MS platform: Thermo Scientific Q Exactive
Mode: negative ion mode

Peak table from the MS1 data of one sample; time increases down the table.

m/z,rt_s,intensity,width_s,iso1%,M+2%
285.207,245,5.1e4,8,-,-
313.239,245,5.1e4,11,-,-
264.088,245,4.8e4,8,-,-
178.051,245,4.6e4,14,-,-
176.953,245,4.5e4,6,-,-
248.980,247,3.9e5,7,-,-
301.983,247,3.7e5,7,-,-
762.509,247,3.4e5,7,49,-
738.509,247,2.9e5,7,45,-
303.980,247,2.8e5,7,-,-
71.014,247,2.4e5,26,-,-
247.120,247,2.3e5,6,-,-
165.078,247,2.2e5,7,-,-
299.986,247,1.6e5,7,-,-
464.987,247,1.6e5,7,-,-
790.540,247,1.6e5,7,51,-
305.977,247,1.2e5,7,-,-
409.987,247,1.1e5,7,-,-
183.041,247,9.8e4,6,-,-
137.083,247,9.8e4,11,-,-
764.526,247,9.7e4,7,52,-
324.136,247,9.1e4,10,-,-
299.092,247,9.1e4,6,-,-
714.509,247,8.8e4,9,-,-
407.989,247,7.7e4,7,-,-
252.974,247,7.5e4,7,-,-
277.156,247,6.8e4,9,-,-
517.990,247,6.3e4,7,-,-
466.984,247,6.3e4,7,-,-
168.057,247,4.5e4,24,-,-
215.015,247,4.5e4,12,-,-
816.532,248,4.1e5,7,45,28
840.532,248,2.1e5,7,46,22
868.564,248,8.3e4,7,55,-
742.540,248,7.0e4,9,-,-
892.608,248,5.6e4,7,-,-
844.564,250,3.9e5,10,48,27
840.577,250,2.8e5,7,54,-
868.608,250,2.5e5,9,57,16
864.577,250,1.3e5,7,53,-
342.080,250,1.0e5,9,-,-
193.108,250,8.9e4,6,-,-
842.552,250,4.3e4,6,-,-
870.586,250,3.9e4,6,-,-
136.892,251,3.8e5,19,-,-
792.532,251,3.1e5,9,49,23
816.576,251,2.3e5,9,47,-
820.563,251,1.6e5,12,50,27
844.607,251,1.2e5,10,48,-
96.977,251,6.4e4,24,-,-
132.900,251,6.0e4,18,-,-
818.593,251,5.7e4,12,-,-
194.906,251,4.2e4,22,-,-
137.892,251,4.1e4,16,-,-
179.038,253,2.1e5,63,-,-
76.970,253,1.9e5,26,-,-
187.051,253,1.9e5,9,-,-
135.895,253,1.4e5,18,-,-
95.980,253,9.5e4,21,-,-
250.982,253,4.7e4,21,-,-
74.962,253,4.0e4,22,-,-
99.009,253,3.8e4,43,-,-
172.088,254,1.7e5,37,-,-
172.958,254,4.6e4,34,-,-
152.884,256,7.7e4,15,-,-
156.001,256,5.9e4,54,-,-
130.060,256,4.6e4,29,-,-
236.033,256,4.5e4,15,-,-
330.919,257,3.5e5,16,23,41
181.062,257,2.7e5,7,-,-
258.921,257,2.2e5,21,-,-
173.004,257,1.8e5,65,-,-
276.932,257,1.1e5,19,-,-
130.996,257,1.1e5,35,-,-
276.978,257,1.0e5,21,-,-
312.909,257,9.7e4,38,22,42
252.055,257,9.4e4,44,-,-
329.923,257,9.4e4,18,-,-
150.887,257,7.4e4,15,-,-
257.925,257,5.8e4,18,-,-
92.899,257,4.5e4,22,-,-
278.975,257,4.2e4,19,-,-
166.984,257,4.2e4,40,-,-
220.971,257,4.1e4,49,-,-
165.041,257,4.0e4,60,-,-
98.967,259,2.4e5,50,-,-
224.008,259,1.6e5,68,-,-
200.932,259,1.2e5,54,-,-
252.942,259,1.1e5,101,-,-
110.899,259,9.8e4,56,-,-
254.939,259,4.1e4,110,-,-
219.176,260,3.8e5,85,16,-
208.935,260,2.7e5,40,-,-
118.001,260,1.2e5,53,-,-
222.010,260,1.1e5,68,-,-
210.932,260,1.0e5,38,-,-
198.935,260,9.7e4,54,-,-
226.005,260,7.1e4,60,-,-
202.929,260,5.9e4,50,-,-
183.999,260,5.0e4,134,-,-
182.002,260,4.9e4,136,-,-
235.006,260,3.9e4,87,-,-
116.004,262,1.8e5,59,-,-
171.004,262,9.4e4,65,-,-
169.007,262,9.2e4,66,-,-
174.964,263,5.6e4,60,-,-
216.078,265,1.3e5,38,-,-
237.003,266,4.7e4,107,-,-
91.030,270,4.8e4,40,-,-
118.970,270,4.1e4,101,-,-
124.052,272,2.3e5,10,-,-
205.062,276,4.2e5,9,11,-
187.051,276,1.1e5,12,-,-
241.039,276,5.8e4,10,-,-
130.061,279,4.0e4,16,-,-
148.040,281,3.5e5,148,9,-
109.041,284,1.7e5,41,-,-
136.040,284,5.7e4,18,-,-
158.046,291,2.5e5,12,-,-
305.115,294,5.0e4,26,-,-
184.062,295,1.1e5,22,-,-
335.125,297,1.7e5,26,18,-
371.102,300,8.1e4,26,-,-
885.550,307,1.3e5,79,-,-
514.284,307,5.2e4,62,-,-
257.068,310,5.0e4,12,-,-
106.041,320,4.3e5,10,-,-
677.998,320,4.6e4,35,65,-
886.554,329,7.5e4,83,-,-
301.108,332,7.9e4,32,-,-
948.006,335,4.2e4,9,-,-
333.110,336,4.4e4,35,-,-
927.674,339,4.1e4,44,-,-
70.965,341,5.2e4,16,-,-
335.125,342,1.8e5,26,18,-
371.102,342,8.5e4,32,-,-
702.503,342,4.6e4,47,-,-
467.982,344,4.2e4,13,-,-
729.337,347,4.2e4,25,-,-
331.961,347,4.1e4,73,-,-
106.041,348,2.9e5,7,-,-
70.927,348,5.7e4,15,-,-
942.681,348,4.7e4,26,-,-
196.065,348,4.5e4,16,-,-
140.923,350,5.7e4,15,-,-
499.988,351,4.2e4,9,-,-
798.676,354,3.9e4,12,-,-
841.334,358,6.0e4,16,-,-
948.005,358,4.5e4,26,-,-
732.998,358,4.4e4,54,-,-
804.668,360,4.0e4,16,-,-
497.992,361,4.2e4,12,-,-
821.004,361,4.0e4,13,-,-
876.669,361,3.9e4,29,-,-
567.000,363,4.2e4,65,-,-
769.333,363,4.0e4,23,-,-
500.655,363,3.8e4,14,-,-
478.660,364,5.5e4,43,-,-
891.009,364,4.7e4,10,-,-
837.675,367,5.6e4,12,-,-
947.008,367,5.6e4,59,-,-
639.001,367,4.6e4,14,-,-
593.501,368,4.7e4,46,-,-
330.980,370,5.9e4,54,-,-
625.328,370,5.2e4,7,-,-
835.509,371,4.7e4,13,-,-
946.676,371,4.2e4,11,-,-
757.504,373,5.8e4,73,-,-
748.336,373,5.5e4,14,-,-
180.947,373,4.9e4,81,-,-
624.662,373,4.4e4,10,-,-
929.006,374,5.7e4,30,-,-
497.991,374,4.5e4,23,-,-
627.990,374,4.2e4,17,-,-
705.498,374,4.1e4,39,-,-
227.087,376,7.6e4,26,-,-
978.681,376,6.6e4,51,-,-
392.985,376,6.4e4,14,-,-
392.319,376,6.2e4,42,-,-
819.672,376,6.1e4,23,-,-
205.039,376,6.0e4,19,-,-
161.047,377,8.0e4,30,-,-
804.667,377,5.8e4,10,-,-
379.491,377,4.9e4,46,-,-
139.059,377,4.8e4,32,-,-
699.328,377,4.1e4,7,-,-
494.484,379,5.0e4,23,-,-
650.498,379,4.4e4,19,-,-
250.145,379,4.1e4,19,-,-
787.664,379,3.9e4,16,-,-
820.339,380,5.5e4,38,-,-
465.652,380,4.3e4,13,-,-
108.046,381,1.3e5,40,-,-
758.502,381,6.4e4,65,-,-
170.071,381,5.4e4,22,-,-
535.655,381,4.7e4,16,-,-
151.059,383,2.7e5,47,-,-
74.024,383,9.5e4,55,-,-
390.987,383,5.0e4,24,-,-
703.502,384,5.1e4,64,-,-
